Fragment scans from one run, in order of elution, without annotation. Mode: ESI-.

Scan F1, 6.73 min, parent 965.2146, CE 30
116.9289  34; 152.9968  6; 255.2339  13; 279.2334  18; 280.2366  10; 281.2487  13; 459.0629  9; 479.0663  19; 499.0773  28; 519.0831  36; 520.0879  6; 539.0881  50; 540.0960  9; 559.0959  54; 560.0975  10; 579.1024  76; 579.2162  5; 580.1068  8; 599.1083  100; 600.1129  11; 619.1149  98; 620.1178  13; 639.1215  81; 640.1274  10; 659.1279  85; 660.1328  12; 679.1334  67; 680.1361  11; 682.6401  8; 699.1431  49; 719.1473  49; 720.1527  8; 739.1548  44; 740.1596  6; 759.1633  15; 947.1503  8

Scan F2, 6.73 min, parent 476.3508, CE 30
52.9286  3; 53.0413  7; 96.9604  10; 131.8563  2; 138.0558  2; 411.2233  2; 476.3506  100

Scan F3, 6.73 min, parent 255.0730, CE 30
143.0626  95; 177.8099  100

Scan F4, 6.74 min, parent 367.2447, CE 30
70.9811  42; 199.8859  46; 323.2959  90; 349.1695  100

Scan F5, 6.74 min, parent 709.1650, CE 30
78.9600  32; 147.9951  31; 255.2339  27; 274.8818  38; 276.8793  22; 279.2351  47; 337.3483  28; 354.3815  21; 359.7788  26; 383.0720  25; 388.9681  72; 390.9654  46; 423.0840  31; 443.0906  44; 463.0948  40; 512.1710  29; 523.1115  25; 541.2524  77; 583.3003  100; 662.6140  77

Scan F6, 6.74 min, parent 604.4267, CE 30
96.9603  7; 110.0675  1; 116.9287  2; 255.2328  1; 290.0050  1; 312.6647  1; 469.2124  1; 531.4071  1; 560.4165  1; 604.4262  100

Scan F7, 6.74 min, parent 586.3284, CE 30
61.9885  100; 159.0853  8; 235.9700  4; 255.2336  14; 419.0522  24; 458.3270  4; 461.0992  9; 541.2512  13; 548.3552  5

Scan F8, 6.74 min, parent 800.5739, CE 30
99.9261  4; 116.9288  100; 117.9286  5; 168.0441  3; 255.2332  5; 277.2167  6; 281.2494  2; 295.2659  2

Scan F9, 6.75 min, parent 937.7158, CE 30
100.9339  28; 101.9335  10; 114.9350  10; 116.9290  100; 241.0124  10; 241.2177  15; 255.2339  29; 267.2342  19; 268.2372  10; 279.2332  77; 280.2371  16; 281.2506  16; 418.5156  7; 526.1883  34; 527.2026  10; 540.2025  13; 541.2138  35; 551.1105  13; 588.2767  9; 611.1238  13; 612.2255  11; 627.2593  22; 671.1503  15; 682.6367  25; 691.1489  11; 749.4608  20; 767.4687  13; 891.6195  13; 937.7137  14

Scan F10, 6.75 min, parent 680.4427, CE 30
96.9602  1; 241.2173  1; 367.2995  1; 383.3521  1; 426.3943  1; 434.3795  1; 438.3972  1; 452.3843  2; 635.4694  1; 680.4428  100

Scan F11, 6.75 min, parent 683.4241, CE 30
88.0409  5; 255.2335  26; 256.2371  4; 267.2336  25; 268.2374  4; 279.2343  3; 280.2660  4; 284.2606  11; 285.2635  3; 308.2613  3; 316.2876  5; 337.3484  40; 338.3520  8; 365.3435  9; 366.3466  3; 378.3755  3; 382.3703  22; 383.3536  86; 384.3573  24; 390.3749  5; 408.3856  10; 409.3898  4; 424.3807  7; 426.3958  60; 427.3989  16; 438.3956  43; 439.3995  14; 453.3890  2; 505.3216  100; 506.3235  15; 636.4802  2; 646.6107  5; 647.6182  3; 652.6280  2; 664.6227  7; 665.6297  4

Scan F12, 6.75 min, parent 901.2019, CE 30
96.9604  20; 100.0840  21; 112.9483  13; 114.9347  31; 116.9288  100; 170.0974  15; 184.9780  13; 495.0831  32; 515.0894  36; 535.0960  46; 555.1021  43; 575.1107  61; 595.1169  57; 615.1236  43; 635.1299  25; 655.1357  45; 675.1425  39; 695.1423  32; 750.4583  29; 842.5358  20

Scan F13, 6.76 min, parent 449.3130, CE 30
78.9594  8; 81.9494  7; 125.0116  6; 157.8864  7; 159.0851  48; 165.0243  7; 225.0062  11; 225.0305  7; 227.0051  10; 249.7911  6; 269.0333  41; 270.0346  28; 271.0326  100; 272.0353  13; 331.2686  8; 349.4127  6; 387.3297  8; 389.3056  12; 391.2201  12; 414.1964  10; 449.3128  27

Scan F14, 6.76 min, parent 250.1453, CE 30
250.0550  1; 250.1454  100; 250.2531  1

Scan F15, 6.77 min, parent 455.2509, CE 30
391.2352  100; 392.2378  11; 409.2458  92; 410.2486  10

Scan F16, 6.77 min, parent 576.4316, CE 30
64.0492  4; 96.9603  8; 253.2181  1; 531.4078  1; 576.4308  100

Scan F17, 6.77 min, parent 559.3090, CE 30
145.8757  21; 261.2427  21; 391.2344  100

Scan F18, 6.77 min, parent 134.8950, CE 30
134.0478  1; 134.8664  4; 134.8951  100; 134.9162  1; 134.9221  1; 134.9395  1

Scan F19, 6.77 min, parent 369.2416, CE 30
69.9945  37; 168.9903  82; 323.1549  76; 323.3340  100

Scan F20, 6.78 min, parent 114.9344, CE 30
71.0140  2; 97.9317  2; 114.9344  100

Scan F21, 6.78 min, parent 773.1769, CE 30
89.0247  2; 116.9288  30; 117.9290  2; 119.0354  3; 140.0124  3; 152.9962  3; 168.0437  7; 178.8848  7; 196.8953  13; 277.2184  5; 279.2330  3; 280.2360  2; 281.2492  100; 282.2526  12; 283.2648  24; 284.2695  4; 309.2814  11; 427.0764  2; 447.0812  2; 467.0903  3; 487.1015  3; 507.1010  4; 508.2822  5; 509.2879  2; 546.4957  2; 567.1212  3; 640.9977  13; 642.0007  4

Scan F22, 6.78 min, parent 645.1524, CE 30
78.9594  6; 96.9603  9; 136.0783  4; 137.9921  3; 152.9960  7; 255.2339  8; 279.0106  3; 389.9816  4; 399.0844  6; 439.4435  4; 446.4321  4; 511.1686  13; 512.1721  38; 513.1668  20; 538.5660  4; 569.4218  9; 627.5228  100

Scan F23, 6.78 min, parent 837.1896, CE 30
93.0654  21; 116.9293  69; 152.9961  31; 234.8785  18; 241.0129  78; 241.2179  52; 255.2349  26; 269.2508  56; 281.2484  31; 282.2529  30; 283.2642  100; 284.2689  30; 451.0783  42; 471.0838  32; 491.0912  33; 511.0969  55; 531.1053  63; 536.9930  24; 551.1094  67; 571.1140  31; 591.1237  33; 611.1263  44; 631.1393  47; 641.0034  27; 704.2285  26; 705.2358  33; 722.2495  26; 747.4609  26; 786.6606  48; 818.3271  46; 819.3224  56

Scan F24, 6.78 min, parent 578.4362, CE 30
96.9603  14; 98.9562  3; 180.8903  1; 253.2180  9; 254.2205  3; 532.4130  1; 533.1396  3; 578.4342  100

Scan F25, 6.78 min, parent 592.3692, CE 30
65.9987  8; 103.9330  6; 124.8908  5; 128.9489  6; 152.9962  9; 209.1008  9; 237.0955  28; 239.1140  6; 255.2331  7; 264.0850  22; 265.0905  9; 279.2341  27; 295.1033  9; 322.0891  19; 332.0984  23; 337.1502  10; 365.1786  10; 377.2167  16; 394.2192  66; 395.2277  100; 396.2328  11; 421.2073  15; 461.0108  13; 462.2345  42; 507.3554  13; 547.3281  47; 551.3416  81; 552.3507  13; 558.3813  9; 587.3981  6

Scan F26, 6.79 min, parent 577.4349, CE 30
64.0493  4; 96.9603  16; 253.2179  6; 531.4111  1; 532.4109  1; 577.4344  100

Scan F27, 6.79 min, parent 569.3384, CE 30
391.2349  100; 392.2372  12; 505.3208  3; 523.3328  5

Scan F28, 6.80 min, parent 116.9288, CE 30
99.9261  2; 116.9289  100

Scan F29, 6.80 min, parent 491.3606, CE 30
96.9604  14; 433.2646  100; 434.2667  11; 445.3492  2

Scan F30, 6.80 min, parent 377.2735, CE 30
52.8408  95; 93.8791  100; 170.9558  92

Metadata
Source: Staphylococcus xylosus
MS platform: Thermo Orbitrap Exploris 120
Group: psychrophile
Material: sterilized milk culture
Treatment: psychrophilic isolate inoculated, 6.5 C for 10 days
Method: negative ion mode
Strain: isolate E63
Run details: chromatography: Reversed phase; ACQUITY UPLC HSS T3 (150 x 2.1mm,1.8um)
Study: Community structure and metabolite profiles of psychrophiles and thermophiles in bovine raw milk from arid inland areas
Accession: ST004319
